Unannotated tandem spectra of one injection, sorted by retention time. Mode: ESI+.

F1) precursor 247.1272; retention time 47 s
#1 134.0380 = 235
#2 135.0502 = 361
#3 185.0962 = 437
#4 190.1231 = 437
#5 200.1479 = 462
#6 201.1110 = 471
#7 212.0937 = 277
#8 221.1123 = 269
#9 229.1150 = 1000
#10 230.1042 = 219
#11 244.0027 = 42
#12 245.0827 = 428
#13 247.1310 = 428

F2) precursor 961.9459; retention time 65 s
#1 235.9620 = 400
#2 305.2487 = 362
#3 370.1182 = 381
#4 431.1196 = 524
#5 591.8775 = 352
#6 614.0302 = 371
#7 620.9839 = 438
#8 707.0494 = 428
#9 711.8523 = 381
#10 712.3675 = 524
#11 820.2098 = 390
#12 879.7703 = 524
#13 959.9536 = 1000
#14 961.9560 = 533

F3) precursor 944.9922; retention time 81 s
#1 88.0435 = 225
#2 384.0815 = 214
#3 443.3546 = 208
#4 499.0901 = 185
#5 502.7874 = 145
#6 509.0368 = 156
#7 566.4402 = 295
#8 626.9894 = 197
#9 679.1849 = 139
#10 757.0415 = 266
#11 858.7277 = 312
#12 901.0907 = 225
#13 942.6151 = 139
#14 944.9988 = 1000

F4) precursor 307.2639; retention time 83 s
#1 156.9894 = 881
#2 169.1203 = 857
#3 209.0869 = 952
#4 251.0069 = 762
#5 288.0824 = 310
#6 293.1037 = 690
#7 305.1499 = 1000
#8 305.1610 = 667
#9 305.1694 = 905

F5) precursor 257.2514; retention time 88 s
#1 125.1014 = 776
#2 153.1307 = 793
#3 167.9164 = 793
#4 195.1672 = 741
#5 214.0955 = 1000
#6 215.2041 = 707
#7 216.9238 = 724
#8 219.2193 = 672
#9 220.2151 = 776
#10 223.0907 = 914
#11 229.2023 = 724
#12 231.0290 = 811
#13 234.9144 = 638
#14 241.1199 = 758

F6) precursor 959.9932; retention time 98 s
#1 164.9253 = 732
#2 273.9671 = 750
#3 402.9247 = 428
#4 418.8844 = 607
#5 495.2693 = 625
#6 546.9109 = 411
#7 649.1500 = 768
#8 680.4254 = 1000
#9 683.9082 = 500
#10 697.2925 = 857
#11 712.8243 = 821
#12 812.5668 = 786
#13 814.7241 = 678
#14 886.6730 = 678

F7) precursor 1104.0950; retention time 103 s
#1 147.9973 = 633
#2 179.0590 = 479
#3 181.0808 = 377
#4 183.0965 = 408
#5 185.0772 = 439
#6 688.6316 = 286
#7 693.4922 = 449
#8 853.1085 = 306
#9 853.5503 = 398
#10 896.9727 = 418
#11 920.4370 = 357
#12 943.9928 = 1000
#13 980.5695 = 428
#14 1023.0003 = 367

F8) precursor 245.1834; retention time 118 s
#1 103.0815 = 578
#2 135.0584 = 376
#3 162.1407 = 413
#4 184.9770 = 275
#5 185.0474 = 404
#6 201.1236 = 367
#7 204.9746 = 220
#8 219.9299 = 257
#9 227.1309 = 330
#10 243.0956 = 330
#11 243.2415 = 532
#12 245.1847 = 1000

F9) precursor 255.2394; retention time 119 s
#1 110.8614 = 434
#2 111.1152 = 586
#3 125.0950 = 495
#4 135.1162 = 475
#5 136.0664 = 465
#6 139.1482 = 505
#7 143.1467 = 596
#8 171.1687 = 515
#9 215.1985 = 1000
#10 219.2067 = 788
#11 229.9954 = 505
#12 235.2163 = 455
#13 236.0902 = 626
#14 237.2239 = 646

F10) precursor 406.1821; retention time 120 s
#1 110.0644 = 623
#2 138.0681 = 447
#3 146.8880 = 412
#4 194.0095 = 491
#5 205.0858 = 438
#6 211.1151 = 421
#7 251.0953 = 447
#8 261.0959 = 482
#9 270.1424 = 438
#10 283.1161 = 456
#11 301.1242 = 491
#12 334.8544 = 465
#13 364.1573 = 465
#14 388.1786 = 1000

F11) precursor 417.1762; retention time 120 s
#1 215.1451 = 424
#2 268.0985 = 356
#3 288.1027 = 254
#4 316.1411 = 254
#5 324.2396 = 441
#6 363.1743 = 687
#7 371.1946 = 415
#8 392.8999 = 339
#9 396.1614 = 365
#10 409.2010 = 390
#11 411.7051 = 254
#12 414.1722 = 297
#13 415.4897 = 398
#14 417.1779 = 1000

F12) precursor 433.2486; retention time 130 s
#1 82.9518 = 596
#2 170.0690 = 982
#3 189.1309 = 877
#4 245.1886 = 474
#5 265.1444 = 842
#6 350.0725 = 912
#7 353.1552 = 702
#8 365.0352 = 509
#9 383.7849 = 912
#10 398.1804 = 930
#11 415.2544 = 702
#12 416.2771 = 684
#13 422.7424 = 1000
#14 431.2309 = 509

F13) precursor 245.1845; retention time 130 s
#1 123.1195 = 219
#2 132.1034 = 419
#3 134.0772 = 246
#4 135.0400 = 237
#5 143.0968 = 209
#6 165.0556 = 214
#7 191.1812 = 200
#8 193.1246 = 237
#9 197.1213 = 237
#10 211.8011 = 260
#11 243.0834 = 237
#12 243.1817 = 572
#13 243.2404 = 242
#14 245.1867 = 1000

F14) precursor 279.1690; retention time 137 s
#1 120.0815 = 1000
#2 121.0872 = 525
#3 165.1270 = 417
#4 166.0850 = 325
#5 166.1080 = 417
#6 200.0830 = 367
#7 223.0548 = 442
#8 231.0832 = 375
#9 233.1604 = 300
#10 259.2146 = 450
#11 260.0708 = 308
#12 263.2259 = 350
#13 263.2484 = 367
#14 277.0688 = 417

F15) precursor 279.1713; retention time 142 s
#1 103.0497 = 317
#2 114.9450 = 309
#3 120.0805 = 1000
#4 130.0629 = 388
#5 136.0826 = 317
#6 169.1202 = 353
#7 182.1106 = 302
#8 218.9009 = 281
#9 221.1150 = 360
#10 243.1417 = 388
#11 258.0846 = 302
#12 262.1387 = 396
#13 268.0705 = 317
#14 277.2344 = 331

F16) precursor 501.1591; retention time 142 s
#1 119.0503 = 531
#2 221.1416 = 571
#3 227.0527 = 561
#4 365.7501 = 561
#5 407.9616 = 694
#6 419.6907 = 459
#7 429.8676 = 500
#8 474.2061 = 479
#9 475.4764 = 612
#10 485.7474 = 612
#11 497.9164 = 612
#12 499.2096 = 479
#13 499.5209 = 490
#14 501.1598 = 1000

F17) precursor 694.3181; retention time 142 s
#1 170.0871 = 728
#2 253.0036 = 621
#3 340.1156 = 697
#4 378.1906 = 621
#5 462.2504 = 743
#6 600.3416 = 697
#7 621.2509 = 955
#8 626.9390 = 667
#9 658.7532 = 636
#10 663.2972 = 636
#11 663.6099 = 803
#12 682.3051 = 712
#13 687.5816 = 788
#14 691.6479 = 1000

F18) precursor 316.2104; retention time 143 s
#1 101.0567 = 251
#2 140.0419 = 222
#3 149.0597 = 217
#4 157.1316 = 232
#5 158.1261 = 207
#6 159.0904 = 202
#7 161.8140 = 266
#8 194.0566 = 246
#9 205.1001 = 217
#10 228.0975 = 227
#11 242.1346 = 256
#12 295.1894 = 261
#13 297.1384 = 202
#14 316.2075 = 1000

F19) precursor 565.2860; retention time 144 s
#1 211.1180 = 394
#2 224.9793 = 485
#3 261.1216 = 636
#4 312.1021 = 404
#5 403.1402 = 404
#6 460.2162 = 485
#7 509.0905 = 424
#8 517.1153 = 444
#9 521.2967 = 404
#10 532.7329 = 475
#11 550.7667 = 586
#12 558.2748 = 384
#13 563.2282 = 434
#14 565.2780 = 1000

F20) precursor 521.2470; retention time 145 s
#1 182.8905 = 462
#2 207.1317 = 557
#3 265.1119 = 472
#4 309.1905 = 415
#5 350.0165 = 443
#6 428.6556 = 462
#7 479.7480 = 547
#8 489.4834 = 462
#9 491.4758 = 443
#10 496.9934 = 443
#11 498.4973 = 1000
#12 510.9288 = 425
#13 511.2753 = 443
#14 514.5839 = 670

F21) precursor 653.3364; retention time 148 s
#1 161.9026 = 716
#2 231.9434 = 595
#3 368.8859 = 554
#4 394.1633 = 662
#5 497.0776 = 567
#6 609.8692 = 689
#7 622.3232 = 824
#8 627.9413 = 865
#9 642.2864 = 852
#10 649.4943 = 1000
#11 649.7175 = 824
#12 650.4990 = 878
#13 651.0880 = 581
#14 653.3379 = 797

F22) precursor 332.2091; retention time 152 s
#1 120.0514 = 437
#2 120.0754 = 718
#3 123.0466 = 427
#4 132.9847 = 408
#5 199.1411 = 476
#6 200.1507 = 505
#7 201.1222 = 1000
#8 204.0724 = 447
#9 231.1076 = 437
#10 233.1483 = 427
#11 243.2198 = 466
#12 296.8708 = 398
#13 303.2003 = 485
#14 330.2920 = 447

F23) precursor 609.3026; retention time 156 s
#1 229.1660 = 160
#2 244.1331 = 167
#3 333.1228 = 171
#4 394.1789 = 153
#5 395.3494 = 196
#6 432.2561 = 167
#7 467.2921 = 182
#8 507.3538 = 157
#9 554.7437 = 164
#10 573.9821 = 153
#11 605.9921 = 171
#12 606.9974 = 217
#13 607.6689 = 174
#14 609.3076 = 1000

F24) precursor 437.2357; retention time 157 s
#1 129.0978 = 194
#2 162.9044 = 245
#3 194.0315 = 249
#4 203.0840 = 245
#5 223.1024 = 215
#6 263.1290 = 194
#7 327.2028 = 194
#8 396.4662 = 312
#9 424.4544 = 232
#10 426.2441 = 228
#11 429.2201 = 245
#12 434.9916 = 198
#13 435.7225 = 194
#14 437.2381 = 1000

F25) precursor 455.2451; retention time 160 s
#1 99.0438 = 263
#2 120.0817 = 309
#3 201.1202 = 320
#4 232.0643 = 286
#5 239.0889 = 349
#6 244.1671 = 303
#7 280.1648 = 309
#8 305.1591 = 320
#9 332.2621 = 383
#10 435.2153 = 286
#11 452.2488 = 326
#12 453.2020 = 469
#13 453.5179 = 463
#14 455.2488 = 1000

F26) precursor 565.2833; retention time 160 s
#1 171.1450 = 171
#2 248.1516 = 175
#3 285.0901 = 182
#4 320.2233 = 171
#5 339.1836 = 171
#6 398.0248 = 193
#7 428.1895 = 189
#8 459.2212 = 196
#9 500.7668 = 225
#10 532.3417 = 207
#11 543.6472 = 193
#12 545.3563 = 229
#13 563.7755 = 182
#14 565.2838 = 1000

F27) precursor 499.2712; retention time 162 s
#1 199.0957 = 441
#2 200.1024 = 487
#3 246.0802 = 450
#4 260.0993 = 387
#5 366.1799 = 387
#6 371.1861 = 423
#7 384.6854 = 450
#8 451.3897 = 504
#9 456.2444 = 432
#10 492.7906 = 459
#11 494.7454 = 423
#12 495.7641 = 595
#13 496.2694 = 441
#14 499.2753 = 1000

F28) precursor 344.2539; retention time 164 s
#1 103.0552 = 436
#2 133.0534 = 564
#3 184.0549 = 515
#4 211.0802 = 436
#5 213.1648 = 951
#6 214.1564 = 426
#7 224.8598 = 436
#8 227.1761 = 1000
#9 228.1246 = 584
#10 246.1927 = 525
#11 283.1343 = 436
#12 286.1599 = 515
#13 292.8344 = 535
#14 342.2429 = 871

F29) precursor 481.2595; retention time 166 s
#1 103.0573 = 108
#2 120.0841 = 198
#3 153.0642 = 90
#4 204.1293 = 98
#5 370.7155 = 108
#6 373.1452 = 94
#7 424.2415 = 114
#8 429.1710 = 108
#9 436.1924 = 96
#10 451.7207 = 102
#11 456.2072 = 126
#12 469.2133 = 98
#13 478.0234 = 118
#14 481.2649 = 1000

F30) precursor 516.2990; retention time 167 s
#1 110.0666 = 474
#2 170.0378 = 447
#3 211.0688 = 395
#4 214.1129 = 456
#5 255.2501 = 430
#6 261.1280 = 447
#7 293.1208 = 456
#8 418.1918 = 430
#9 432.1984 = 377
#10 459.2645 = 377
#11 476.2799 = 386
#12 499.2782 = 1000
#13 500.2849 = 491
#14 513.8170 = 447

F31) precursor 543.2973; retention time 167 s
#1 133.0846 = 1000
#2 263.1453 = 515
#3 283.1882 = 535
#4 306.1707 = 574
#5 320.6584 = 564
#6 329.1427 = 475
#7 335.9041 = 495
#8 458.7101 = 624
#9 488.2029 = 515
#10 499.2321 = 475
#11 501.2531 = 664
#12 514.0422 = 604
#13 540.5107 = 653
#14 543.3041 = 703

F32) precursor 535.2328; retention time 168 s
#1 120.0841 = 238
#2 209.0553 = 247
#3 258.0880 = 208
#4 262.3000 = 221
#5 307.1187 = 242
#6 342.2112 = 208
#7 382.8965 = 242
#8 414.6908 = 212
#9 512.7614 = 238
#10 519.7754 = 260
#11 523.2570 = 260
#12 530.7960 = 247
#13 533.4957 = 247
#14 535.2377 = 1000

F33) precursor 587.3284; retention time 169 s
#1 133.0809 = 419
#2 235.0880 = 428
#3 258.1516 = 390
#4 332.1970 = 371
#5 333.0718 = 428
#6 393.2230 = 419
#7 488.5982 = 514
#8 519.9427 = 362
#9 522.2553 = 428
#10 528.0341 = 457
#11 541.6630 = 390
#12 572.0807 = 467
#13 584.2986 = 362
#14 587.3219 = 1000

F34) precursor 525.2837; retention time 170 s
#1 120.0787 = 77
#2 130.0606 = 59
#3 213.1236 = 58
#4 220.9906 = 63
#5 264.0983 = 60
#6 405.1403 = 63
#7 411.2443 = 63
#8 426.7041 = 59
#9 429.4590 = 58
#10 433.2289 = 77
#11 455.5564 = 67
#12 522.2620 = 137
#13 523.2767 = 157
#14 525.2861 = 1000

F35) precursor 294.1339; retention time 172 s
#1 100.0547 = 256
#2 107.0473 = 251
#3 149.0573 = 211
#4 164.9992 = 211
#5 171.1010 = 181
#6 178.0962 = 154
#7 180.0591 = 145
#8 188.0948 = 185
#9 191.1095 = 172
#10 220.1927 = 163
#11 231.1226 = 185
#12 272.9202 = 185
#13 284.1905 = 145
#14 294.1364 = 1000

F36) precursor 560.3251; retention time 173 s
#1 173.1325 = 340
#2 214.8971 = 383
#3 217.0264 = 319
#4 221.0412 = 333
#5 269.1587 = 390
#6 293.1822 = 383
#7 320.1383 = 333
#8 518.4650 = 390
#9 520.2793 = 340
#10 543.2990 = 752
#11 544.2997 = 646
#12 548.5922 = 390
#13 556.7948 = 447
#14 560.3259 = 1000

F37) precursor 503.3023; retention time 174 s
#1 133.0851 = 725
#2 175.0942 = 356
#3 177.1087 = 503
#4 221.1388 = 483
#5 299.2037 = 423
#6 309.2052 = 369
#7 415.9074 = 383
#8 424.4995 = 423
#9 443.9537 = 409
#10 478.0405 = 429
#11 483.7144 = 356
#12 500.3043 = 443
#13 501.2621 = 543
#14 503.3080 = 1000

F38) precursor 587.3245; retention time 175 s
#1 111.0417 = 268
#2 155.0701 = 545
#3 167.0817 = 252
#4 199.1045 = 247
#5 221.8763 = 237
#6 238.1098 = 278
#7 328.6553 = 258
#8 391.6501 = 242
#9 521.2646 = 293
#10 527.5497 = 237
#11 530.2961 = 298
#12 583.7604 = 273
#13 585.2761 = 298
#14 587.3278 = 1000

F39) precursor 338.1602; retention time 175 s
#1 138.0890 = 90
#2 143.1157 = 83
#3 164.0750 = 123
#4 166.0894 = 231
#5 171.1106 = 104
#6 179.1069 = 93
#7 282.1174 = 95
#8 304.1575 = 79
#9 305.0989 = 123
#10 309.1064 = 139
#11 315.1756 = 107
#12 336.1958 = 97
#13 336.2618 = 90
#14 338.1619 = 1000

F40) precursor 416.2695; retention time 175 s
#1 115.0880 = 662
#2 144.0816 = 907
#3 203.1408 = 692
#4 222.0809 = 692
#5 249.1687 = 723
#6 252.1243 = 723
#7 318.1719 = 646
#8 343.1654 = 785
#9 347.6522 = 954
#10 371.1714 = 1000
#11 382.1811 = 800
#12 383.1963 = 816
#13 390.8824 = 800
#14 413.1762 = 846

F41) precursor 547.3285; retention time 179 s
#1 155.0725 = 202
#2 177.1120 = 372
#3 221.1317 = 308
#4 222.1492 = 237
#5 239.1428 = 202
#6 397.2354 = 269
#7 443.9537 = 225
#8 449.6837 = 229
#9 526.9921 = 206
#10 533.2841 = 213
#11 545.1663 = 375
#12 545.2858 = 771
#13 545.7054 = 265
#14 547.3356 = 1000

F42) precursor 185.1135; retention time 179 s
#1 105.0672 = 156
#2 112.9543 = 109
#3 113.9634 = 97
#4 123.0840 = 128
#5 124.0487 = 137
#6 125.8865 = 41
#7 125.9847 = 119
#8 127.0481 = 81
#9 127.0930 = 162
#10 137.0945 = 144
#11 141.0942 = 134
#12 141.9595 = 131
#13 144.0052 = 131
#14 185.1141 = 1000

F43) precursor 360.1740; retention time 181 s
#1 186.0910 = 41
#2 199.1800 = 55
#3 200.1930 = 40
#4 201.1146 = 38
#5 208.0950 = 47
#6 217.1082 = 38
#7 219.2072 = 49
#8 227.1713 = 108
#9 228.1788 = 39
#10 251.1549 = 44
#11 261.3047 = 38
#12 299.2861 = 39
#13 349.6886 = 81
#14 360.1753 = 1000

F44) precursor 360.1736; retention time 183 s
#1 127.0503 = 43
#2 188.0755 = 54
#3 199.1787 = 115
#4 217.1228 = 48
#5 219.1217 = 43
#6 227.1770 = 182
#7 228.1877 = 46
#8 246.1861 = 43
#9 250.1541 = 49
#10 272.1904 = 45
#11 349.1816 = 45
#12 357.1605 = 50
#13 358.2196 = 54
#14 360.1754 = 1000

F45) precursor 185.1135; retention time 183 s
#1 94.0360 = 90
#2 95.0481 = 137
#3 117.9107 = 142
#4 125.9846 = 119
#5 141.9583 = 119
#6 143.0846 = 108
#7 163.1114 = 116
#8 163.9602 = 119
#9 183.0248 = 55
#10 185.1136 = 1000

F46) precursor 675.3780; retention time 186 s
#1 120.0841 = 167
#2 133.0843 = 191
#3 143.1229 = 156
#4 177.1193 = 137
#5 219.1219 = 161
#6 391.3627 = 140
#7 543.2906 = 183
#8 543.4205 = 151
#9 571.7821 = 151
#10 575.4328 = 142
#11 631.3515 = 169
#12 673.1861 = 169
#13 673.3297 = 145
#14 675.3759 = 1000

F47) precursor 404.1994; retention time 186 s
#1 94.0708 = 117
#2 122.1474 = 127
#3 274.1171 = 230
#4 293.1650 = 110
#5 347.1441 = 115
#6 349.1903 = 135
#7 350.1878 = 127
#8 350.6721 = 135
#9 356.6571 = 139
#10 364.0471 = 105
#11 386.8439 = 178
#12 393.7129 = 115
#13 402.1816 = 122
#14 404.2002 = 1000

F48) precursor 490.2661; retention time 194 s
#1 217.0991 = 622
#2 230.1145 = 631
#3 266.1531 = 604
#4 309.1659 = 595
#5 349.1824 = 1000
#6 350.1878 = 685
#7 393.1826 = 559
#8 393.2110 = 721
#9 437.2424 = 766
#10 481.2634 = 793
#11 484.4544 = 631
#12 488.2735 = 622
#13 488.4447 = 739
#14 490.2650 = 595

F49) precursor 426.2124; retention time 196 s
#1 116.0809 = 25
#2 134.0863 = 25
#3 210.1085 = 25
#4 263.1503 = 51
#5 340.6885 = 28
#6 361.8364 = 30
#7 392.1742 = 27
#8 400.8694 = 26
#9 415.2220 = 32
#10 415.7268 = 40
#11 420.4536 = 27
#12 423.2088 = 33
#13 423.7063 = 38
#14 426.2137 = 1000

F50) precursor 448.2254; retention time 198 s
#1 120.0841 = 82
#2 161.0729 = 65
#3 199.0960 = 71
#4 232.1313 = 68
#5 249.1561 = 115
#6 280.1218 = 66
#7 299.2209 = 65
#8 357.1758 = 77
#9 397.2433 = 80
#10 429.1789 = 65
#11 429.9008 = 66
#12 435.2116 = 69
#13 446.2169 = 84
#14 448.2269 = 1000

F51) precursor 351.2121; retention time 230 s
#1 156.8123 = 672
#2 177.0485 = 836
#3 179.1415 = 738
#4 213.1005 = 722
#5 225.1404 = 689
#6 257.1773 = 1000
#7 285.1844 = 656
#8 292.1060 = 754
#9 304.9841 = 869
#10 310.1535 = 639
#11 319.1595 = 639
#12 321.1752 = 722
#13 349.1780 = 623
#14 349.2032 = 738

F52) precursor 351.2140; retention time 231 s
#1 165.1270 = 368
#2 245.1292 = 487
#3 254.1890 = 447
#4 262.1226 = 566
#5 280.8751 = 526
#6 283.2182 = 408
#7 285.1777 = 395
#8 287.1203 = 566
#9 288.2242 = 434
#10 299.0178 = 447
#11 304.1852 = 618
#12 348.9225 = 434
#13 349.1641 = 487
#14 349.1931 = 1000

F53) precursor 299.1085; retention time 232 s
#1 105.0713 = 57
#2 134.9427 = 80
#3 173.0460 = 55
#4 181.0781 = 64
#5 194.0454 = 64
#6 206.1245 = 64
#7 238.1041 = 55
#8 255.0879 = 64
#9 257.2458 = 102
#10 279.9087 = 60
#11 280.1285 = 67
#12 280.2318 = 73
#13 297.1691 = 129
#14 299.1091 = 1000

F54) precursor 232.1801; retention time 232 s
#1 109.0998 = 344
#2 128.1408 = 323
#3 165.9004 = 101
#4 169.1203 = 444
#5 175.0205 = 444
#6 184.1685 = 283
#7 187.0971 = 626
#8 200.1900 = 394
#9 213.1674 = 455
#10 215.0750 = 465
#11 216.9325 = 354
#12 217.0820 = 252
#13 224.9405 = 162
#14 232.1785 = 1000

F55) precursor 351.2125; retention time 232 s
#1 158.9355 = 539
#2 181.0513 = 631
#3 212.1921 = 737
#4 217.1817 = 737
#5 231.0530 = 565
#6 240.1534 = 737
#7 260.2090 = 553
#8 263.1581 = 592
#9 272.0528 = 750
#10 282.0739 = 750
#11 285.1509 = 842
#12 308.2008 = 1000
#13 349.1552 = 960
#14 349.1966 = 684

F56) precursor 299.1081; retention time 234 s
#1 157.9259 = 83
#2 161.1133 = 116
#3 171.1166 = 99
#4 210.0031 = 96
#5 212.0675 = 83
#6 225.0927 = 92
#7 239.2323 = 88
#8 240.0331 = 88
#9 243.1173 = 83
#10 254.1668 = 81
#11 275.2563 = 85
#12 276.0759 = 79
#13 279.2298 = 79
#14 299.1118 = 1000

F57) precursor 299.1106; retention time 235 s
#1 125.0550 = 104
#2 126.0317 = 107
#3 126.0898 = 128
#4 162.0850 = 123
#5 164.8178 = 107
#6 186.0912 = 115
#7 235.9098 = 138
#8 257.2492 = 159
#9 258.2478 = 104
#10 261.1152 = 104
#11 263.2292 = 115
#12 263.9757 = 125
#13 269.2011 = 154
#14 299.1109 = 1000

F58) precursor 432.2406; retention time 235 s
#1 120.0798 = 141
#2 130.0948 = 141
#3 138.1312 = 146
#4 207.0629 = 146
#5 226.9480 = 190
#6 262.9387 = 163
#7 293.2050 = 173
#8 295.2578 = 160
#9 304.1203 = 206
#10 379.8066 = 165
#11 385.1235 = 144
#12 414.2311 = 152
#13 430.2282 = 244
#14 432.2403 = 1000

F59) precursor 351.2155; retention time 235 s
#1 110.0749 = 380
#2 135.0422 = 417
#3 189.1008 = 343
#4 200.1338 = 333
#5 206.0760 = 343
#6 228.1339 = 306
#7 271.2099 = 306
#8 333.1303 = 583
#9 335.1859 = 333
#10 349.1495 = 296
#11 349.1900 = 333
#12 349.2002 = 444
#13 349.2797 = 324
#14 351.2116 = 1000

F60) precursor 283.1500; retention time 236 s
#1 124.1086 = 100
#2 141.1464 = 98
#3 150.0626 = 120
#4 167.1410 = 111
#5 186.0506 = 109
#6 189.1145 = 104
#7 214.1887 = 106
#8 225.2093 = 109
#9 237.2324 = 115
#10 241.2250 = 113
#11 243.2452 = 160
#12 265.2655 = 102
#13 281.1359 = 135
#14 283.1528 = 1000

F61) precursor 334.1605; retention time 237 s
#1 100.0598 = 41
#2 205.1001 = 406
#3 237.0423 = 366
#4 277.1386 = 309
#5 278.1833 = 203
#6 331.2332 = 342
#7 332.1249 = 211
#8 332.1866 = 211
#9 332.2228 = 309
#10 334.1625 = 1000

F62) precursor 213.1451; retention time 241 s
#1 76.8889 = 23
#2 123.1150 = 148
#3 128.1115 = 136
#4 135.1171 = 231
#5 167.0380 = 136
#6 175.1525 = 159
#7 185.0555 = 197
#8 193.1150 = 170
#9 196.2043 = 19
#10 209.0841 = 189
#11 213.1464 = 1000

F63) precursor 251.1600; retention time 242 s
#1 125.0949 = 78
#2 127.0772 = 81
#3 149.1325 = 71
#4 160.8708 = 92
#5 174.0764 = 59
#6 183.8147 = 97
#7 185.0527 = 74
#8 231.0953 = 64
#9 233.1634 = 73
#10 241.7877 = 74
#11 244.1455 = 57
#12 249.0587 = 78
#13 249.1489 = 177
#14 251.1617 = 1000

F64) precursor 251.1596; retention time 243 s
#1 91.0549 = 68
#2 167.1819 = 106
#3 175.1256 = 93
#4 191.2386 = 76
#5 196.1553 = 57
#6 217.1580 = 101
#7 233.1548 = 89
#8 233.1845 = 59
#9 234.2220 = 63
#10 235.1947 = 93
#11 239.7308 = 106
#12 249.1351 = 281
#13 249.1779 = 76
#14 251.1619 = 1000

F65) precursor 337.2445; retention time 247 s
#1 153.0645 = 525
#2 178.0325 = 763
#3 202.9877 = 413
#4 217.1202 = 700
#5 236.1270 = 487
#6 237.0852 = 413
#7 294.1816 = 462
#8 303.1796 = 450
#9 335.1204 = 475
#10 335.2516 = 388
#11 337.2477 = 1000

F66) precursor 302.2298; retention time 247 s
#1 74.9777 = 434
#2 111.1152 = 414
#3 115.0582 = 495
#4 125.1040 = 364
#5 140.1173 = 424
#6 158.1036 = 333
#7 181.1612 = 525
#8 233.1302 = 455
#9 243.1578 = 394
#10 269.1130 = 333
#11 275.1013 = 404
#12 282.2513 = 344
#13 283.2184 = 444
#14 302.2313 = 1000

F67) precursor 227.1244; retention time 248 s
#1 110.1166 = 132
#2 123.0840 = 151
#3 124.1240 = 148
#4 141.0328 = 90
#5 155.0700 = 120
#6 165.1270 = 129
#7 177.1332 = 115
#8 179.9816 = 146
#9 184.9688 = 148
#10 186.9555 = 148
#11 189.7965 = 151
#12 209.1530 = 123
#13 225.1345 = 109
#14 227.1264 = 1000

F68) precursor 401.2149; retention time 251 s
#1 105.0672 = 417
#2 115.0815 = 385
#3 140.0653 = 385
#4 156.0555 = 448
#5 171.1034 = 667
#6 187.0316 = 312
#7 214.1127 = 385
#8 287.1168 = 406
#9 288.1328 = 365
#10 315.1011 = 438
#11 320.1629 = 344
#12 360.1761 = 438
#13 399.2082 = 448
#14 401.2173 = 1000

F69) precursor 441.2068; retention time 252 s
#1 134.9935 = 327
#2 249.1403 = 382
#3 268.8614 = 300
#4 285.1238 = 436
#5 353.2221 = 364
#6 366.9729 = 464
#7 373.2332 = 418
#8 385.7210 = 327
#9 416.8413 = 336
#10 423.2291 = 373
#11 439.1857 = 409
#12 439.2292 = 300
#13 439.2900 = 300
#14 441.2104 = 1000

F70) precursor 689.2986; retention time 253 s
#1 193.0819 = 265
#2 242.1502 = 177
#3 271.1837 = 211
#4 277.1254 = 177
#5 292.1778 = 284
#6 293.1346 = 186
#7 295.0972 = 172
#8 335.0986 = 186
#9 349.1757 = 177
#10 430.0043 = 191
#11 601.8793 = 186
#12 658.0951 = 211
#13 675.3985 = 304
#14 689.2947 = 1000

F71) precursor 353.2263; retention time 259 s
#1 135.0607 = 55
#2 216.0978 = 63
#3 251.1236 = 69
#4 262.1808 = 64
#5 278.2296 = 70
#6 289.1069 = 61
#7 296.1750 = 75
#8 299.6859 = 78
#9 308.2428 = 55
#10 319.1313 = 64
#11 326.0770 = 59
#12 351.1396 = 63
#13 351.2155 = 60
#14 353.2305 = 1000

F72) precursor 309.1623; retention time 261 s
#1 117.0672 = 677
#2 127.8818 = 210
#3 141.0517 = 532
#4 211.0600 = 629
#5 219.1867 = 306
#6 220.0686 = 629
#7 241.0734 = 516
#8 257.8385 = 355
#9 260.2057 = 693
#10 271.2589 = 823
#11 287.0731 = 548
#12 289.1812 = 532
#13 307.1778 = 823
#14 309.1591 = 1000

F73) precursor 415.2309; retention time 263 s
#1 95.0823 = 154
#2 154.1122 = 121
#3 187.1350 = 162
#4 189.1142 = 146
#5 191.0762 = 124
#6 279.2428 = 181
#7 281.8765 = 137
#8 288.9340 = 129
#9 298.1819 = 129
#10 325.1967 = 157
#11 412.2877 = 121
#12 413.2119 = 121
#13 413.2549 = 245
#14 415.2354 = 1000

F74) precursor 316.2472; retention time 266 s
#1 122.0594 = 79
#2 144.0936 = 105
#3 158.0835 = 72
#4 171.0228 = 72
#5 197.1155 = 86
#6 245.0950 = 82
#7 252.1938 = 66
#8 258.1902 = 70
#9 278.9072 = 70
#10 279.2331 = 63
#11 295.9557 = 96
#12 297.2171 = 86
#13 301.2038 = 87
#14 316.2462 = 1000

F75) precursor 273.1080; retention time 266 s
#1 139.1200 = 409
#2 177.1651 = 348
#3 184.0523 = 311
#4 203.1975 = 394
#5 205.1541 = 280
#6 227.1199 = 379
#7 228.1187 = 303
#8 228.9190 = 288
#9 230.2218 = 273
#10 231.0621 = 303
#11 245.1383 = 371
#12 271.0885 = 303
#13 271.2819 = 318
#14 273.1100 = 1000

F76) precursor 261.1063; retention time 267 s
#1 112.1392 = 487
#2 158.9982 = 308
#3 179.1389 = 359
#4 182.8985 = 359
#5 183.0815 = 359
#6 198.1003 = 145
#7 215.0575 = 188
#8 261.1093 = 1000

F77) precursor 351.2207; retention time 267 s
#1 121.0391 = 506
#2 151.0785 = 620
#3 203.1436 = 443
#4 216.9207 = 506
#5 233.1482 = 456
#6 239.1242 = 1000
#7 240.1225 = 481
#8 277.2245 = 519
#9 281.1387 = 595
#10 295.0901 = 481
#11 329.1906 = 607
#12 349.1920 = 747
#13 349.2423 = 658
#14 349.2683 = 506

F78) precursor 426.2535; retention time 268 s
#1 121.0370 = 592
#2 222.0544 = 829
#3 237.1190 = 487
#4 269.0804 = 605
#5 288.9345 = 553
#6 295.1348 = 421
#7 299.2143 = 526
#8 362.1927 = 500
#9 391.2724 = 474
#10 393.2394 = 342
#11 394.2662 = 539
#12 423.2435 = 1000
#13 423.3074 = 237
#14 424.2416 = 329

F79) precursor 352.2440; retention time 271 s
#1 161.1436 = 500
#2 223.0875 = 550
#3 239.1704 = 562
#4 265.0146 = 487
#5 265.1539 = 588
#6 268.7961 = 588
#7 283.1512 = 550
#8 291.8748 = 625
#9 295.2816 = 513
#10 303.2036 = 637
#11 303.8902 = 763
#12 313.1435 = 1000
#13 315.1967 = 650
#14 335.2148 = 513

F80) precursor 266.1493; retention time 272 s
#1 98.9805 = 745
#2 118.0706 = 681
#3 222.7842 = 1000
#4 225.1373 = 617
#5 231.1163 = 979
#6 240.7890 = 575
#7 245.8588 = 106
#8 250.1891 = 830
#9 251.0192 = 936
#10 264.1266 = 468
#11 264.2054 = 873
#12 266.1496 = 809

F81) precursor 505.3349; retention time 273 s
#1 168.0453 = 116
#2 221.2808 = 119
#3 254.2144 = 97
#4 268.1766 = 125
#5 272.9201 = 108
#6 336.1594 = 127
#7 351.1717 = 111
#8 392.9905 = 105
#9 412.1937 = 105
#10 427.4489 = 108
#11 442.1356 = 100
#12 471.2415 = 111
#13 503.2522 = 100
#14 505.3340 = 1000

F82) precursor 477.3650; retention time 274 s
#1 135.0005 = 268
#2 150.1015 = 250
#3 215.1392 = 232
#4 249.0588 = 196
#5 250.0806 = 244
#6 250.1769 = 1000
#7 251.1866 = 435
#8 252.1749 = 244
#9 278.2462 = 214
#10 343.1727 = 280
#11 385.0921 = 232
#12 452.2662 = 357
#13 461.1472 = 196
#14 466.6643 = 238

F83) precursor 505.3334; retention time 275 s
#1 120.0775 = 101
#2 149.0160 = 127
#3 235.0973 = 101
#4 248.0202 = 117
#5 251.1015 = 88
#6 287.7784 = 111
#7 304.7896 = 88
#8 423.1761 = 109
#9 435.1638 = 103
#10 459.1833 = 115
#11 492.1598 = 82
#12 492.3011 = 82
#13 503.2051 = 94
#14 505.3335 = 1000

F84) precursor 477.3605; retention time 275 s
#1 164.9200 = 108
#2 195.0726 = 74
#3 205.1826 = 83
#4 214.9816 = 110
#5 239.9715 = 91
#6 250.1768 = 1000
#7 251.1503 = 81
#8 251.1835 = 159
#9 299.2726 = 100
#10 357.1571 = 83
#11 373.1911 = 79
#12 409.1646 = 96
#13 463.2914 = 108
#14 475.2453 = 104

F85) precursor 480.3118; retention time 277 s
#1 139.0567 = 689
#2 187.9339 = 467
#3 250.1779 = 1000
#4 251.0953 = 556
#5 252.1877 = 433
#6 255.0626 = 355
#7 311.1991 = 400
#8 337.1090 = 333
#9 341.8174 = 333
#10 371.2176 = 456
#11 437.2030 = 378
#12 466.3335 = 411
#13 478.2627 = 567
#14 480.3127 = 733

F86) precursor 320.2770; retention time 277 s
#1 84.9890 = 299
#2 96.0950 = 311
#3 102.0615 = 262
#4 115.0432 = 201
#5 134.0979 = 250
#6 207.2061 = 219
#7 255.1769 = 342
#8 263.1194 = 226
#9 273.1833 = 250
#10 284.2534 = 201
#11 292.1776 = 238
#12 302.2675 = 646
#13 303.2693 = 329
#14 320.2795 = 1000

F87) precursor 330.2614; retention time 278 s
#1 123.9401 = 414
#2 156.9470 = 328
#3 163.1153 = 336
#4 168.9340 = 319
#5 211.1353 = 293
#6 257.1136 = 293
#7 265.0341 = 422
#8 269.1390 = 310
#9 271.1869 = 293
#10 275.1970 = 293
#11 287.7278 = 302
#12 288.0351 = 474
#13 293.2196 = 371
#14 330.2627 = 1000

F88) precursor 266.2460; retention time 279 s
#1 91.0531 = 300
#2 105.9381 = 205
#3 134.1001 = 274
#4 147.1606 = 221
#5 161.0123 = 321
#6 162.0798 = 253
#7 165.1628 = 237
#8 213.7547 = 305
#9 227.0888 = 279
#10 233.1208 = 247
#11 234.2216 = 211
#12 250.2285 = 189
#13 264.1139 = 221
#14 266.2478 = 1000

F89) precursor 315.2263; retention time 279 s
#1 110.9704 = 313
#2 129.0708 = 277
#3 130.0539 = 367
#4 145.1059 = 229
#5 147.0739 = 253
#6 155.1419 = 241
#7 248.2427 = 247
#8 256.0646 = 241
#9 257.1135 = 289
#10 279.2365 = 235
#11 291.1951 = 259
#12 295.2307 = 1000
#13 296.2639 = 271
#14 298.2061 = 452

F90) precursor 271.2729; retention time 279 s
#1 82.0875 = 252
#2 105.0631 = 238
#3 107.0864 = 258
#4 119.0850 = 265
#5 179.1388 = 278
#6 205.1911 = 185
#7 211.1988 = 252
#8 240.2291 = 351
#9 251.1361 = 384
#10 254.2534 = 960
#11 257.2412 = 179
#12 260.7132 = 318
#13 269.1715 = 258
#14 271.2740 = 1000

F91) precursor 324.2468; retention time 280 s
#1 93.0678 = 529
#2 125.1284 = 376
#3 129.8452 = 400
#4 130.0471 = 612
#5 145.0484 = 635
#6 174.9863 = 365
#7 196.9702 = 376
#8 257.2413 = 376
#9 257.3211 = 388
#10 264.2311 = 435
#11 285.2812 = 541
#12 300.1168 = 518
#13 308.2253 = 365
#14 322.1935 = 1000

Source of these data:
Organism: Homo sapiens
Mass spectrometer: maXis
Preparation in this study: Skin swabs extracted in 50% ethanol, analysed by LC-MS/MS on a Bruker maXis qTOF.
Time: day 9
Material: facial skin swab
Data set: 3D molecular analysis of skin surface Time Course -man-Face. MS/MS Data
